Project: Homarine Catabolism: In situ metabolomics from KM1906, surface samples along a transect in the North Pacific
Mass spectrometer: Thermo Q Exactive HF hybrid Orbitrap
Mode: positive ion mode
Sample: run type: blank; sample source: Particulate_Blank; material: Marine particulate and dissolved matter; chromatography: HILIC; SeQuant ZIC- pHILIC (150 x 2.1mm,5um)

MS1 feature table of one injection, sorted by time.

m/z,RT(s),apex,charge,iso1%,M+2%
157.134,1240,3.7e4,-,-,-
271.274,1240,3.1e4,-,-,-
122.687,1240,2.8e4,-,-,-
69.045,1241,7.1e4,-,-,-
102.128,1241,6.4e4,-,-,-
159.022,1241,6.2e4,-,-,-
120.056,1241,4.8e4,-,-,-
137.056,1241,4.2e4,-,-,-
113.046,1241,3.8e4,-,-,-
213.077,1241,3.0e4,-,-,-
73.040,1241,2.3e4,-,-,-
60.058,1242,9.9e4,-,-,-
74.061,1242,9.5e4,-,-,-
97.040,1242,7.1e4,-,-,-
96.056,1242,5.7e4,-,-,-
544.939,1242,2.3e4,-,-,-
115.095,1243,7.3e4,-,-,-
85.077,1243,6.5e4,-,-,-
241.155,1243,4.1e4,-,-,-
87.056,1243,2.9e4,-,-,-
201.021,1243,2.7e4,-,-,-
111.067,1243,2.7e4,-,-,-
98.991,1243,2.6e4,-,-,-
73.077,1243,2.5e4,-,-,-
122.097,1244,3.6e4,-,-,-
144.138,1244,3.3e4,-,-,-
211.062,1244,3.0e4,-,-,-
647.884,1244,2.9e4,-,-,-
228.019,1244,2.9e4,-,-,-
236.953,1244,2.9e4,-,-,-
130.086,1244,2.8e4,-,-,-
251.985,1244,2.8e4,-,-,-
97.077,1244,2.8e4,-,-,-
316.000,1245,2.3e4,-,-,-
214.971,1246,3.1e4,-,-,-
497.919,1246,2.6e4,-,-,-
77.039,1247,6.7e4,-,-,-
113.071,1247,3.2e4,-,-,-
197.995,1247,2.9e4,-,-,-
178.123,1247,2.8e4,-,-,-
